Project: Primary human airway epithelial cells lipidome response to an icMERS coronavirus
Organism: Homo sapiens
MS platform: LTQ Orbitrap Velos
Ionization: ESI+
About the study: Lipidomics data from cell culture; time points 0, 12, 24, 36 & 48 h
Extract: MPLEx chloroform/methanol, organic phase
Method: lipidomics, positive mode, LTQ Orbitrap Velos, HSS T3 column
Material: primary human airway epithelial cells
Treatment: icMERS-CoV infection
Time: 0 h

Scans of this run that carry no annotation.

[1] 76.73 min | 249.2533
232.1692   1
192.1380   3
132.1382   100
118.1226   38

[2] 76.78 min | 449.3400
440.2642   4
434.2920   4
433.1548   18
432.3269   35
431.3526   100
421.3279   7
413.5016   11
408.2381   4
407.0919   4
405.9876   7
405.3022   9
393.3076   8
392.2856   7
391.1774   32
390.1906   6
389.2260   18
369.4547   4
365.1994   14
363.8898   7
350.0447   6
349.2338   5
347.3621   6
345.1479   5
331.9875   5
331.1128   5
309.3024   7
307.9937   7
291.1775   21
290.2143   33
289.3028   9
288.2794   5
235.2041   7
189.2081   5
143.1223   8
142.1894   9
141.1347   23

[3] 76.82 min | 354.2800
337.2103   32
336.3586   9
296.1921   1
295.1312   2
294.1153   2
175.0598   65
119.0138   1
118.0777   37
103.0525   100
101.1250   1

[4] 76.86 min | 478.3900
478.3859   1
437.8626   4
436.8533   2
419.8521   100
418.8553   8
394.8437   2
360.8386   29
322.9145   33
320.9176   1
304.9041   18
281.9108   2
263.9007   3
167.9937   1
142.1218   1

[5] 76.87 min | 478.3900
461.3499   58
460.3930   100
459.6848   9
450.3076   5
449.1323   5
448.1406   5
446.3622   8
443.3677   8
442.3505   10
436.4346   10
433.2475   8
421.2315   12
420.4983   8
419.8261   24
417.4897   15
415.4665   11
405.2314   4
404.1950   7
402.2264   5
393.3276   16
391.2081   10
389.0535   5
379.3776   5
376.3654   5
375.3387   5
369.1575   6
360.9793   22
357.2488   5
349.9480   4
337.3634   7
312.1688   7
311.2242   6
296.8449   7
281.2436   7
267.2053   4
142.1284   5

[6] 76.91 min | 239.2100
222.9001   1
222.1825   31
221.1837   100
203.2111   1
197.0546   13
196.1339   23
195.1184   4
182.1977   35
181.1676   3
179.0866   11
178.1349   4
167.1613   14
166.1439   18
164.1698   10
156.1275   1
142.1670   1
141.1579   3
140.1132   7
139.1396   17
138.1445   12
133.0642   2
125.1381   5
124.1005   20

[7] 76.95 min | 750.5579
742.5271   5
741.6154   9
733.7209   16
732.8998   46
732.2076   13
715.8134   7
714.8783   15
707.7032   100
707.0831   6
696.3947   7
693.4371   8
692.0243   7
690.7405   8
675.6237   6
665.4305   19
663.6437   9
661.7928   5
647.7495   7
634.8563   5
627.9683   5
626.6592   10
619.7849   5
610.6505   5
607.5959   6
582.5475   5
578.0275   6
576.5908   6
518.1283   9
511.7127   6
493.7840   9
412.3527   11
390.2606   35
387.0864   12
364.4280   9
329.1243   10
328.3589   7

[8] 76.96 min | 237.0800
237.0830   13
195.0360   100
152.9891   1
134.9786   4
116.9680   37

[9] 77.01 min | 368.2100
351.2614   4
350.2783   8
326.2730   1
323.3378   1
311.2013   2
310.1357   4
309.1159   1
308.2401   5
132.1337   100

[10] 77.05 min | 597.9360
582.6106   6
581.5284   47
580.6566   77
579.5258   100
562.7000   16
560.6375   6
555.2756   9
554.5717   12
553.5177   11
551.7031   11
540.3469   21
539.1470   22
537.9540   72
536.3770   6
524.0463   7
519.7009   7
518.4732   11
513.2193   20
507.5887   8
506.4696   7
504.0989   8
499.4622   8
498.1725   7
492.3571   6
491.3242   10
483.2746   11
479.1273   9
467.3364   9
463.2867   9
424.9505   8
421.4999   7
410.4943   8
382.2257   8
315.2762   10
313.1919   12
277.2478   7

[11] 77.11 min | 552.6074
535.6600   56
534.7056   100
297.3434   14

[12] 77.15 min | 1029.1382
1015.9425   5
1012.1499   100
1011.0220   58
1002.1517   5
1001.0001   5
999.1273   21
993.4928   7
985.9296   15
979.2961   6
971.2289   12
969.8849   9
968.8279   21
943.6565   20
941.9884   5
941.3392   16
925.0519   5
883.8590   10
855.9375   9
794.5179   6
777.6147   14
768.0151   9
758.7703   6
751.5349   8
723.5125   6
708.7948   5
706.2712   5
688.8280   8
677.6138   11
673.2419   5
659.7091   9
648.3677   7
616.4216   7
581.3740   5
575.6824   7
448.0908   6
420.8481   7

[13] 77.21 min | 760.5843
751.9275   1
743.7550   7
742.8718   12
742.2572   3
730.8743   1
725.5510   2
702.7902   3
701.5247   4
700.5806   2
690.1888   1
675.4404   2
623.7010   1
619.5844   2
606.5291   4
575.5923   1
561.4800   2
547.4390   5
524.6892   4
522.4385   2
505.2251   6
504.5685   3
503.1421   2
496.4764   2
491.3849   1
478.4933   1
431.1361   2
429.1834   2
417.1652   2
354.9673   1
343.0695   1
300.3635   2
283.0723   3
282.0555   2
281.0339   3
184.8872   6
184.0186   100

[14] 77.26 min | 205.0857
188.1011   21
187.1217   28
178.0492   3
177.1439   6
169.2109   3
162.9587   100
161.0752   9
159.1993   2
157.1205   2
149.0797   76
148.1731   9
146.9210   14
146.1666   5
145.1380   8
135.0775   13
132.0277   1
130.1645   1
122.0231   6
121.0483   14
119.0916   4
116.0972   4
113.0688   2
105.0865   15

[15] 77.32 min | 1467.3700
1450.4540   100
1449.4685   14
1431.6398   15
1423.3513   9
1407.5128   22
1393.4668   9
1382.9641   11
1368.6022   8
1366.5049   9
1364.6697   11
1357.6598   10
1355.6705   9
1344.0746   15
1335.9905   9
1329.2789   13
1291.7112   10
1273.8854   10
1242.4216   9
1239.7517   11
1216.1615   8
1213.9451   12
1101.9476   9
983.9951   8
892.0696   9
886.0081   15
877.6886   9
875.5824   26
872.0552   17
863.6255   14
847.7415   9
817.8032   13
619.8819   8
591.6901   12
531.8893   11
529.5109   11
463.5220   26

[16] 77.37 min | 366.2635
348.2160   61
342.3165   39
309.0089   100
284.2950   86
280.9205   57
268.2978   93
267.9879   36
203.8630   40
154.1200   91
149.8962   37
131.8402   29
109.8597   43
106.8909   51

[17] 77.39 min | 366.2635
349.2913   69
348.2420   100
339.2680   7
338.0020   7
337.0200   5
330.2451   21
325.1321   8
324.0779   20
323.1922   14
322.3218   6
309.0277   93
308.1346   15
307.1620   25
305.9844   60
303.9895   9
296.2677   6
295.1635   6
294.2814   8
291.2295   6
284.3046   6
281.2258   11
276.7966   6
270.1523   6
265.1433   7
264.2845   6
254.2047   5
240.1715   12
235.1873   7
226.0066   6
225.2191   9
221.1270   7
212.1571   5
205.9909   6
198.0979   9
193.1354   7
120.1463   5

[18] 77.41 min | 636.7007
619.7723   50
618.7880   100
352.4474   20
324.4391   15

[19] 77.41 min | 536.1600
503.1083   4
494.8797   3
494.7682   3
476.8696   100
476.7585   21
452.7560   1
451.8620   13
435.8689   2
434.8598   9
433.8526   6
420.7679   2
419.8536   1
417.8566   51
415.0361   35
392.8495   4
374.8389   1
359.0277   10
358.8434   12
355.0699   1
344.9766   10
341.0174   5
326.9655   2
322.9143   10
320.9189   18
304.9040   4
302.9083   9
299.0613   68
297.0822   1
281.0508   38
261.9057   2
239.0949   4
225.0431   2
223.0629   7
221.0842   7
167.0553   11
149.0446   27

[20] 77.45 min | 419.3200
410.8593   2
402.4208   5
401.3618   23
391.4431   1
388.3548   1
384.2931   1
377.2771   2
375.4149   2
373.3440   2
363.3052   2
362.1583   2
361.1110   11
360.2029   5
359.1960   8
335.1895   3
334.0533   2
307.2566   2
303.1933   1
293.8035   1
293.1856   36
289.3488   1
276.0392   2
275.1489   100
273.8657   4
271.0085   1
261.3218   1
255.2450   2
197.1753   1
177.1185   1
167.1068   2
149.0563   16
127.0874   59
111.0276   1

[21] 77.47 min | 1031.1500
1014.0928   100
1013.0837   27
999.2463   7
996.1230   8
988.2732   14
986.8297   12
972.9471   7
972.0944   22
971.0735   6
955.8102   6
949.9789   6
946.3407   18
917.4583   6
916.8451   14
909.2249   10
885.9468   9
883.5930   12
876.9828   6
814.8280   10
797.9691   38
775.7853   6
769.8207   10
745.6444   6
737.7742   10
707.8163   6
700.6654   12
691.7065   7
681.7244   7
669.0383   6
666.8793   6
602.1231   7
531.3784   7
513.5966   7
366.3857   6
354.2061   8
309.3574   7

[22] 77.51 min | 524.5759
508.2494   7
507.5100   64
506.6097   100
466.2278   7
465.1919   8
464.3962   5
463.6505   5
439.1383   5
296.3595   22
269.2155   5
268.3070   23

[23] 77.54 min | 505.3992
497.5258   5
496.9116   24
489.4008   7
488.4094   30
487.4071   100
475.9886   6
463.4415   8
461.4542   6
459.2050   5
455.4078   5
448.0577   11
447.2280   18
446.2011   11
445.3807   12
423.3263   10
421.0942   5
420.2136   13
419.4209   6
417.2760   6
393.3821   6
387.4637   4
364.3191   4
354.1546   4
349.3827   5
343.0693   4
341.1584   4
325.1568   4
301.0991   4
283.0929   16
282.0883   7
281.1852   9
253.1012   3
241.2307   4
221.1843   6
175.1693   5
137.1143   5

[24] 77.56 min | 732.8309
732.8304   100
184.0729   49
133.0855   1
124.9990   1

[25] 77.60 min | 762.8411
745.7651   5
744.8232   4
718.6505   1
704.7552   1
702.5322   1
677.9679   2
663.5831   1
577.5953   1
357.0010   4
356.3592   100
338.3211   1
184.9913   1
183.9862   5

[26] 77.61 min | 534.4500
493.8831   11
492.8815   43
475.8730   26
475.7638   2
474.8716   100
474.7634   15
450.7651   2
449.8686   3
447.8489   2
434.8674   2
433.8675   14
432.8617   4
431.8543   6
418.7674   2
417.8621   2
416.8611   4
415.8594   27
390.8533   3
372.8422   2
365.9333   3
360.8391   4
359.9243   3
356.8444   3
348.9238   2
347.9224   20
322.9143   17
320.9193   6
318.9210   4
317.9118   6
306.9188   8
304.9045   7
302.9091   2
300.9093   10
296.3296   2
288.9086   12
263.9008   3

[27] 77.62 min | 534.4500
526.6771   6
526.0635   11
523.1137   5
518.3629   5
517.4780   46
516.5015   100
499.3734   14
498.3908   15
493.9828   12
492.9744   6
492.1866   15
477.3472   8
476.2135   31
475.0443   59
474.0124   25
471.3257   7
470.3947   7
463.4782   5
461.6774   5
460.1906   6
452.3569   6
450.5034   7
449.3053   16
447.4171   7
435.6759   5
432.2910   6
419.0818   10
416.8279   10
415.9019   21
399.2834   4
380.1703   6
347.2549   5
297.1494   10

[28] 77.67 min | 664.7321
648.7869   45
647.8179   100
646.8239   68
630.7391   23
622.2154   4
610.3781   4
609.4824   85
608.5974   18
607.8011   11
606.6423   5
605.4979   7
591.4496   4
553.3915   12
552.4922   6
357.2497   4
311.3683   4

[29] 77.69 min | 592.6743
592.9492   1
592.8693   1
592.6758   100
592.5109   1
592.4340   1
592.3849   1
591.6628   25

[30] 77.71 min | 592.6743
575.4410   100
574.5422   99
533.2314   43
532.2701   40

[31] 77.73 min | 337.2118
321.1026   6
320.3065   20
319.2462   100
301.2766   9
296.1645   4
295.2845   7
294.3340   10
293.1459   13
291.3438   8
285.2686   3
281.2406   4
280.2202   13
279.2157   25
277.1996   32
265.3287   6
263.1808   4
259.1915   5
255.2690   4
253.1843   11
249.1956   5
245.2812   7
240.1157   3
236.2338   3
233.1750   3
224.1163   3
211.1399   3
210.2449   4
209.1611   3
207.1953   3
189.2374   4
180.2294   3
179.0533   13
165.2108   4
124.9876   3
112.1281   4
105.0367   8

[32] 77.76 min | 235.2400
218.1671   3
217.2109   5
193.0212   9
192.1952   1
178.1293   27
176.0651   1
175.0984   3
165.1640   1
153.1923   2
138.0956   19
136.1400   4
132.1586   8
118.1391   100
98.1029   1

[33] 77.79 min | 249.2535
232.1690   2
192.1379   4
132.1380   100
118.1225   38

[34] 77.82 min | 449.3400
434.0709   4
433.2233   31
432.3557   18
431.4070   100
422.4043   5
414.3040   4
413.3783   15
408.2458   7
407.3599   7
406.4421   5
405.2222   8
393.2822   8
391.2838   27
390.1986   6
389.2509   25
378.4662   4
374.4044   4
373.3091   5
365.2229   12
364.1958   11
358.4066   5
349.2603   5
347.2894   6
331.1869   7
322.1657   5
309.1978   6
308.2459   4
306.0603   4
305.2998   5
291.2405   13
290.2245   28
286.1174   5
285.1281   6
277.3153   6
151.1911   7
150.1186   4

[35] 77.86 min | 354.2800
337.2673   38
336.3916   9
296.2518   2
295.1452   1
175.9076   2
175.1098   68
119.0829   1
118.1060   30
103.0454   100

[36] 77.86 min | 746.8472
746.8468   100
184.0733   1

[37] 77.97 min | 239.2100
222.1791   31
221.1899   100
220.2359   2
203.2418   2
197.0048   14
196.0780   24
195.0737   4
193.2385   1
182.9029   1
182.1447   39
181.1269   5
180.0887   3
179.0278   14
178.1062   4
167.1325   16
166.1185   17
164.1286   10
156.2057   1
142.1102   2
141.1085   2
140.1237   6
139.1095   20
138.0899   12
133.0645   1
127.1351   2
126.1277   3
125.0760   5
124.1062   19
98.1302   2

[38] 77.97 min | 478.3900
437.8617   3
419.8517   100
418.8567   6
394.8445   3
378.8472   1
360.8380   57
359.8337   2
322.9142   37
320.9174   1
304.9034   18
281.9113   9
280.9032   1
264.9076   1
263.9009   16
245.8885   1
179.0351   1
167.9932   2
107.9664   1
102.1272   1

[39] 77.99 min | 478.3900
462.5347   11
461.2586   74
460.3003   100
453.3415   8
448.2796   10
442.5373   4
441.8248   6
436.9219   7
436.0357   8
434.7462   6
433.3232   3
432.5238   5
421.1877   21
420.0872   18
419.0923   34
418.2712   27
417.3355   7
415.4526   5
414.4380   4
404.2997   3
402.4329   4
397.1977   6
394.1334   5
392.9529   25
388.2274   5
380.2625   5
362.2474   8
360.9371   25
357.1823   5
347.3865   4
344.0814   4
335.9510   12
307.3022   4
272.2477   4
239.2868   5
179.0110   5

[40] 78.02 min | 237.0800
237.0826   13
195.0358   100
152.9888   2
134.9783   4
116.9678   37
